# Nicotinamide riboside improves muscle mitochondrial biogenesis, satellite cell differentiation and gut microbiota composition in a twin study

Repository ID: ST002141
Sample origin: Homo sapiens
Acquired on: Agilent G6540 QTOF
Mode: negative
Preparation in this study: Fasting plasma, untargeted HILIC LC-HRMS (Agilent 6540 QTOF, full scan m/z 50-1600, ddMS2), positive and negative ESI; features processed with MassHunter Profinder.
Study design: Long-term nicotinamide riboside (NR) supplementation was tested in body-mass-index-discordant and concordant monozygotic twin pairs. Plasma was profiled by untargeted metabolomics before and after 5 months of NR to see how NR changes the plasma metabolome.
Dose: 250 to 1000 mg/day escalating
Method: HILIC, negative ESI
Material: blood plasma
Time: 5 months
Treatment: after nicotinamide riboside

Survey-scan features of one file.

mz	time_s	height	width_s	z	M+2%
743.009	309	9.0e2	8	-	-
394.985	310	1.2e3	13	-	-
474.998	310	1.0e3	15	-	-
526.998	310	9.6e2	18	-	-
686.993	310	9.2e2	20	-	-
746.998	310	9.2e2	16	-	-
538.994	310	9.1e2	27	-	-
490.992	310	1.1e3	4	-	-
358.992	310	1.0e3	4	-	-
322.996	310	1.0e3	6	-	-
714.997	310	9.4e2	8	-	-
739.000	310	9.3e2	24	-	-
598.996	310	9.1e2	9	-	-
478.993	310	9.0e2	21	-	-
286.989	311	1.2e3	6	-	-
314.991	311	1.2e3	29	-	-
254.989	311	9.8e2	7	-	-
542.998	311	9.4e2	6	-	-
647.010	311	9.2e2	4	-	-
406.993	312	1.2e3	14	-	-
532.999	312	1.1e3	39	-	-
481.000	312	1.1e3	6	-	-
554.999	312	1.1e3	16	-	-
476.994	312	9.6e2	24	-	-
412.994	312	9.6e2	13	-	-
354.993	312	9.3e2	16	-	-
473.000	312	1.3e3	22	-	-
444.988	312	1.0e3	14	-	-
240.995	312	9.5e2	6	-	-
346.995	313	1.2e3	11	-	-
540.997	313	1.1e3	17	-	-
536.997	313	1.1e3	17	-	-
524.997	313	9.3e2	24	-	-
505.001	313	1.3e3	17	-	-
522.992	313	1.2e3	6	-	-
438.993	313	1.1e3	3	-	-
266.991	313	9.8e2	9	-	-
306.993	313	9.2e2	4	-	-
616.997	314	1.1e3	27	-	-
400.995	314	1.1e3	6	-	-
677.002	314	1.0e3	21	-	-
544.974	314	1.0e3	4	-	-
693.001	314	9.5e2	15	-	-
530.995	314	9.3e2	26	-	-
560.996	314	9.2e2	17	-	-
434.998	315	1.4e3	6	-	-
318.992	315	1.3e3	17	-	-
462.990	315	1.3e3	8	-	-
426.990	315	1.2e3	23	-	-
502.996	315	1.1e3	33	-	-
717.002	315	9.5e2	29	-	-
744.994	315	9.1e2	10	-	-
380.992	315	9.1e2	17	-	-
855.000	315	9.0e2	6	-	-
316.042	315	1.4e3	3	-	-
492.995	315	1.2e3	3	-	-
528.999	315	1.2e3	26	-	-
248.055	315	1.1e3	2	-	-
814.998	315	1.1e3	20	-	-
398.999	315	9.9e2	10	-	-
352.993	315	9.5e2	11	-	-
291.000	315	9.2e2	4	-	-
654.997	315	9.0e2	9	-	-
366.997	315	9.0e2	7	-	-
498.997	316	1.4e3	36	-	-
105.019	316	1.2e3	11	-	-
582.999	316	1.2e3	35	-	-
537.004	316	1.1e3	6	-	-
679.000	316	9.0e2	22	-	-
531.005	317	1.2e3	9	-	-
452.994	317	1.2e3	41	-	-
256.987	317	1.2e3	22	-	-
446.998	317	1.0e3	29	-	-
632.999	317	9.8e2	29	-	-
312.992	317	9.8e2	9	-	-
480.991	317	9.7e2	4	-	-
252.990	317	9.6e2	27	-	-
514.995	317	9.4e2	10	-	-
350.993	317	1.4e3	79	-	-
101.024	317	1.4e3	14	-	-
542.995	317	1.3e3	13	-	-
512.996	317	1.1e3	25	-	-
240.991	317	1.0e3	8	-	-
615.000	317	1.0e3	14	-	-
580.995	317	1.0e3	11	-	-
773.009	317	9.0e2	10	-	-
318.986	318	1.2e3	8	-	-
304.990	318	1.1e3	24	-	-
622.995	318	1.0e3	12	-	-
396.998	318	1.0e3	11	-	-
544.988	318	1.0e3	11	-	-
392.994	318	9.8e2	5	-	-
591.003	318	9.4e2	12	-	-
450.993	318	1.4e3	28	-	-
394.985	318	1.3e3	24	-	-
322.994	318	1.2e3	9	-	-
402.997	318	1.2e3	59	-	-
262.994	318	1.2e3	27	-	-
94.995	318	1.1e3	18	-	-
967.011	318	1.1e3	8	-	-
224.994	318	1.0e3	14	-	-
484.996	318	1.0e3	20	-	-
392.989	318	9.5e2	32	-	-
668.995	318	9.2e2	4	-	-
356.995	319	1.3e3	29	-	-
500.995	319	1.2e3	14	-	-
646.999	319	1.1e3	37	-	-
466.998	319	1.0e3	17	-	-
570.997	319	1.0e3	9	-	-
228.992	319	1.0e3	24	-	-
704.998	319	9.5e2	21	-	-
644.993	319	9.0e2	26	-	-
628.999	319	9.0e2	18	-	-
71.014	320	1.4e3	13	-	-
518.996	320	1.2e3	44	-	-
386.991	320	1.2e3	51	-	-
280.986	320	1.1e3	10	-	-
510.996	320	1.0e3	25	-	-
464.996	320	1.0e3	27	-	-
597.000	320	1.0e3	60	-	-
242.990	320	9.3e2	7	-	-
408.993	320	1.4e3	54	-	-
432.999	320	1.2e3	13	-	-
388.998	320	1.2e3	7	-	-
482.997	320	1.1e3	18	-	-
102.956	320	1.1e3	12	-	-
384.992	320	1.0e3	29	-	-
284.993	320	9.7e2	18	-	-
423.000	321	1.3e3	24	-	-
563.000	321	1.2e3	24	-	-
382.996	321	1.2e3	20	-	-
298.995	321	1.1e3	8	-	-
564.999	321	1.1e3	37	-	-
604.998	321	1.1e3	103	-	-
659.000	321	9.0e2	32	-	-
384.936	321	1.2e3	13	-	-
373.000	321	1.1e3	21	-	-
701.001	321	1.1e3	20	-	-
332.996	321	1.1e3	59	-	-
600.998	321	1.1e3	38	-	-
296.995	321	1.0e3	17	-	-
494.987	321	1.0e3	16	-	-
336.990	321	1.0e3	10	-	-
640.992	321	9.7e2	12	-	-
608.999	321	9.7e2	34	-	-
550.995	322	1.1e3	26	-	-
212.995	322	1.1e3	16	-	-
581.006	322	1.0e3	9	-	-
552.993	322	9.8e2	8	-	-
424.991	322	9.3e2	7	-	-
602.993	322	9.1e2	21	-	-
325.056	323	1.3e3	18	-	-
505.003	323	1.2e3	7	-	-
401.001	323	1.1e3	12	-	-
436.997	323	1.0e3	21	-	-
626.996	323	9.2e2	29	-	-
794.988	323	9.2e2	9	-	-
242.052	323	9.0e2	16	-	-
130.993	323	1.4e3	16	-	-
366.109	323	1.3e3	14	-	-
320.997	323	1.2e3	16	-	-
176.998	323	1.1e3	21	-	-
488.994	323	1.1e3	65	-	-
396.992	323	1.1e3	6	-	-
547.005	323	1.1e3	6	-	-
698.999	323	1.1e3	22	-	-
480.996	323	1.0e3	19	-	-
496.995	323	9.5e2	6	-	-
168.990	323	9.1e2	13	-	-
715.005	323	9.0e2	13	-	-
354.988	324	1.2e3	21	-	-
416.996	324	1.1e3	20	-	-
566.998	324	1.1e3	48	-	-
448.995	324	1.1e3	18	-	-
342.987	324	9.6e2	4	-	-
344.988	324	1.4e3	7	-	-
336.996	324	1.3e3	7	-	-
406.997	324	1.2e3	12	-	-
821.010	324	9.3e2	10	-	-
266.990	324	9.0e2	8	-	-
490.997	325	1.2e3	17	-	-
438.994	325	1.1e3	12	-	-
757.010	325	1.0e3	10	-	-
622.999	325	9.7e2	17	-	-
383.001	325	9.6e2	7	-	-
286.988	325	9.3e2	10	-	-
306.994	326	1.2e3	12	-	-
118.993	326	1.1e3	15	-	-
420.992	326	1.1e3	9	-	-
554.998	326	1.1e3	23	-	-
476.994	326	1.0e3	6	-	-
446.991	326	9.7e2	6	-	-
362.987	326	9.5e2	23	-	-
578.999	326	9.5e2	17	-	-
61.988	326	1.4e3	14	-	-
300.993	326	1.3e3	24	-	-
180.988	326	1.1e3	11	-	-
661.001	326	1.1e3	54	-	-
330.979	326	9.9e2	4	-	-
254.989	326	9.9e2	13	-	-
